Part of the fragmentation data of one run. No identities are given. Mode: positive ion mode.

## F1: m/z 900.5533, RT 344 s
Intense, above 50% of base peak: 900.551. Moderate, 10-50%: 717.485 / 841.479. Faint, below 10%: 531.224 / 601.519 / 603.531 / 695.500 / 897.685.

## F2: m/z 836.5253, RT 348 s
Intense, above 50% of base peak: 651.534. Moderate, 10-50%: 695.503.

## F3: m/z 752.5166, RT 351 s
Intense, above 50% of base peak: 752.526. Moderate, 10-50%: 330.281 / 626.525. Faint, below 10%: 146.981 / 184.073 / 339.294 / 340.284 / 444.261 / 547.476 / 569.453 / 609.531 / 611.527 / 625.516 / 693.446 / 693.490 / 694.540 / 735.431 / 735.521.

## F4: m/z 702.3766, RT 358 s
Intense, above 50% of base peak: 184.073. Moderate, 10-50%: 185.075. Faint, below 10%: 282.278 / 308.292 / 313.273 / 339.289 / 364.260 / 419.255 / 446.300 / 561.482 / 561.519 / 576.512 / 685.446 / 685.546 / 685.570.

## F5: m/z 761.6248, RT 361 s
Intense, above 50% of base peak: 184.073 / 703.574. Moderate, 10-50%: 185.076 / 576.508 / 620.533. Faint, below 10%: 575.503 / 604.540 / 759.151.

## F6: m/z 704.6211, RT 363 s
Intense, above 50% of base peak: 184.073. Moderate, 10-50%: 185.075 / 686.566. Faint, below 10%: 125.000 / 702.330.

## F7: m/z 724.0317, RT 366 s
Intense, above 50% of base peak: 724.029. Moderate, 10-50%: 544.497 / 544.522. Faint, below 10%: 262.255 / 335.257 / 336.264 / 337.274 / 338.271 / 450.302 / 523.481 / 546.520 / 561.508 / 562.544 / 582.493 / 583.503 / 694.478 / 721.248 / 721.276.

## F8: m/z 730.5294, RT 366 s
Intense, above 50% of base peak: 184.073. Moderate, 10-50%: 185.076 / 671.452. Faint, below 10%: 547.457 / 712.582 / 728.258.

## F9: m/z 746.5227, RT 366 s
Intense, above 50% of base peak: 184.074 / 339.291 / 385.275. Moderate, 10-50%: 310.276 / 362.245 / 605.491 / 687.425. Faint, below 10%: 185.077 / 186.076 / 311.260 / 361.282 / 386.245 / 408.254 / 482.288 / 508.289 / 548.481 / 549.477 / 561.527 / 605.531 / 728.532 / 744.180.

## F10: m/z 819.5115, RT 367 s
Intense, above 50% of base peak: 184.074 / 603.532 / 761.580. Moderate, 10-50%: 185.075 / 429.260 / 630.548 / 634.594 / 732.545 / 739.617 / 761.602 / 802.528 / 802.573. Faint, below 10%: 124.997 / 340.295 / 429.245 / 450.307 / 523.469 / 577.521 / 627.518 / 627.549 / 638.602 / 706.534 / 706.579 / 734.574 / 739.569 / 759.482 / 760.580.

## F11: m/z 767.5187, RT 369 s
Intense, above 50% of base peak: 709.543. Moderate, 10-50%: 184.071 / 626.514 / 708.464 / 708.542 / 728.530. Faint, below 10%: 185.078 / 624.507 / 625.501 / 669.460 / 706.552 / 708.514 / 728.499.

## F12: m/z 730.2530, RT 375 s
Intense, above 50% of base peak: 184.072. Faint, below 10%: 185.074 / 308.292 / 310.313 / 589.514 / 712.576.

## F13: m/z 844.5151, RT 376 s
Intense, above 50% of base peak: 844.522. Moderate, 10-50%: 785.452. Faint, below 10%: 162.954 / 184.071 / 337.279 / 584.576 / 627.528 / 657.478 / 659.597 / 661.458 / 661.503 / 664.637 / 682.631 / 690.652 / 764.640 / 771.407 / 786.550 / 826.656 / 826.688 / 827.474 / 827.594 / 841.847.

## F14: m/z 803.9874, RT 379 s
Intense, above 50% of base peak: 184.074 / 618.553. Moderate, 10-50%: 604.543 / 621.484 / 745.477 / 745.507 / 782.563 / 783.580 / 785.598 / 785.654. Faint, below 10%: 185.082 / 220.176 / 262.252 / 305.288 / 350.308 / 413.257 / 413.270 / 587.547 / 599.497 / 605.547 / 605.600 / 617.555 / 619.527 / 619.571 / 621.458 / 621.512 / 688.621 / 744.564 / 758.541 / 784.598 / 785.621 / 786.569 / 786.600 / 803.993.

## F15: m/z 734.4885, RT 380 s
Intense, above 50% of base peak: 184.073. Moderate, 10-50%: 185.076 / 186.077. Faint, below 10%: 732.214.

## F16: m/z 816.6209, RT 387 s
Intense, above 50% of base peak: 631.564 / 758.569. Moderate, 10-50%: 184.073 / 675.534.

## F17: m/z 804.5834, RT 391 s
Intense, above 50% of base peak: 605.548 / 746.568. Moderate, 10-50%: 184.073 / 621.486. Faint, below 10%: 745.482.

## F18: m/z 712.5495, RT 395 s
Intense, above 50% of base peak: 325.274 / 388.262 / 571.508. Moderate, 10-50%: 337.276 / 376.260. Faint, below 10%: 278.284 / 323.257 / 339.289 / 374.245 / 448.285 / 462.299 / 694.522.

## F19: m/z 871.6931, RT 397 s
Intense, above 50% of base peak: 871.696. Moderate, 10-50%: 184.073 / 784.583. Faint, below 10%: 686.619 / 731.607 / 784.638 / 811.443 / 813.651 / 834.601.

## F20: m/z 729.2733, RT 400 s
Intense, above 50% of base peak: 711.595. Moderate, 10-50%: 264.268 / 265.273 / 548.539 / 549.544 / 567.555 / 710.595. Faint, below 10%: 184.071 / 282.285 / 530.522 / 531.539 / 566.535.

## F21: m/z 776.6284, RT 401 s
Intense, above 50% of base peak: 385.272 / 386.277 / 387.279 / 635.531 / 718.573. Moderate, 10-50%: 184.072 / 339.289 / 340.294 / 390.277 / 391.279 / 392.282 / 591.538. Faint, below 10%: 341.296 / 480.306 / 509.288 / 510.290 / 633.517 / 634.525 / 758.538 / 774.076.

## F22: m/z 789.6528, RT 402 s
Intense, above 50% of base peak: 604.536 / 731.605. Moderate, 10-50%: 184.073. Faint, below 10%: 603.539 / 605.552.

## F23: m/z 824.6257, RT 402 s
Intense, above 50% of base peak: 766.576. Moderate, 10-50%: 184.074 / 389.306. Faint, below 10%: 338.308 / 544.328 / 639.574 / 806.647.

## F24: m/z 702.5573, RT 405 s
Intense, above 50% of base peak: 311.257 / 312.261 / 313.264 / 391.280 / 561.515. Moderate, 10-50%: 314.277 / 339.287 / 340.293 / 390.275 / 392.282 / 560.511 / 684.520. Faint, below 10%: 292.295 / 293.301 / 315.281 / 337.270 / 338.273 / 341.294 / 362.253 / 363.253 / 364.257 / 388.263 / 389.266 / 434.266 / 435.268 / 436.277 / 559.504.

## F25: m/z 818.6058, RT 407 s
Intense, above 50% of base peak: 760.586 / 818.612. Moderate, 10-50%: 184.072. Faint, below 10%: 677.551.

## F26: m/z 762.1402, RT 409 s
Intense, above 50% of base peak: 184.072. Moderate, 10-50%: 185.075. Faint, below 10%: 86.097 / 125.000 / 186.077 / 759.161.

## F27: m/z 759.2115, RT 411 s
Intense, above 50% of base peak: 184.073. Moderate, 10-50%: 185.076. Faint, below 10%: 125.000 / 578.520 / 605.547 / 734.570 / 735.581 / 741.611 / 756.554 / 756.605 / 757.569.

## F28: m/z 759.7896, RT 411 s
Intense, above 50% of base peak: 184.073. Faint, below 10%: 758.159.

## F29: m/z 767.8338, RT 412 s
Intense, above 50% of base peak: 627.530. Moderate, 10-50%: 626.523. Faint, below 10%: 184.072 / 625.517.

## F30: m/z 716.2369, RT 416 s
Intense, above 50% of base peak: 325.270 / 340.282 / 341.299 / 575.499 / 575.518 / 601.517. Moderate, 10-50%: 184.060 / 184.074 / 326.296 / 356.973 / 376.269 / 377.264 / 377.286. Faint, below 10%: 340.305.

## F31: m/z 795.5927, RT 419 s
Intense, above 50% of base peak: 654.552. Moderate, 10-50%: 653.546.

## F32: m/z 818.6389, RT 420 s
Intense, above 50% of base peak: 633.581 / 760.585. Moderate, 10-50%: 677.550. Faint, below 10%: 184.073.

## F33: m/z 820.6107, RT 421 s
Intense, above 50% of base peak: 820.602. Moderate, 10-50%: 635.587 / 679.561 / 762.589. Faint, below 10%: 184.073 / 633.582 / 634.586 / 651.536 / 678.556 / 761.584.

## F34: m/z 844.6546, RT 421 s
Intense, above 50% of base peak: 659.595. Moderate, 10-50%: 786.599. Faint, below 10%: 184.072.

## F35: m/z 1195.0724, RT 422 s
Intense, above 50% of base peak: 1183.720. Moderate, 10-50%: 1120.693 / 1184.055. Faint, below 10%: 289.149 / 937.107 / 993.647 / 994.150 / 1050.692 / 1087.670 / 1121.031 / 1124.229 / 1139.700 / 1173.271 / 1173.764 / 1178.052 / 1183.383 / 1189.397 / 1195.065.

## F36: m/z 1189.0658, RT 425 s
Intense, above 50% of base peak: 1183.379. Moderate, 10-50%: 1120.356 / 1120.693 / 1183.714 / 1189.055. Faint, below 10%: 289.150 / 902.473 / 937.102 / 993.647 / 1050.183 / 1087.339 / 1123.728 / 1139.361 / 1173.252 / 1177.707 / 1184.039.

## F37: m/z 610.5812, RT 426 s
Intense, above 50% of base peak: 592.566 / 610.578. Moderate, 10-50%: 575.499. Faint, below 10%: 59.062 / 264.268 / 282.278 / 283.262 / 311.258 / 312.263 / 337.266 / 338.280 / 339.272 / 339.284 / 574.563 / 592.497 / 593.511.

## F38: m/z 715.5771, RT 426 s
Intense, above 50% of base peak: 339.289 / 340.292 / 376.261 / 574.526. Moderate, 10-50%: 325.273 / 326.277 / 337.272 / 338.277 / 377.264 / 390.277 / 391.281 / 697.532. Faint, below 10%: 278.283 / 378.278 / 379.279 / 462.296 / 463.302 / 573.526 / 713.267.

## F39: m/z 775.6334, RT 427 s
Intense, above 50% of base peak: 184.073 / 578.522. Moderate, 10-50%: 185.076 / 313.273 / 314.277 / 339.290 / 340.293 / 577.518 / 596.533 / 613.594. Faint, below 10%: 595.530 / 595.580 / 757.630 / 758.585 / 773.133.

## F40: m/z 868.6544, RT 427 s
Intense, above 50% of base peak: 683.595 / 810.599. Faint, below 10%: 184.072.

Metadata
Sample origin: Mus musculus
Study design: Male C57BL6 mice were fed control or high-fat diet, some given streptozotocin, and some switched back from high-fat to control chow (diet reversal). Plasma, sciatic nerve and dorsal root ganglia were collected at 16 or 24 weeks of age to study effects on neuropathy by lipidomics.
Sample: strain: C57BL/6; time: 24 weeks of age; treatment: high-fat diet, diet reversed to control; material: sciatic nerve
Dataset: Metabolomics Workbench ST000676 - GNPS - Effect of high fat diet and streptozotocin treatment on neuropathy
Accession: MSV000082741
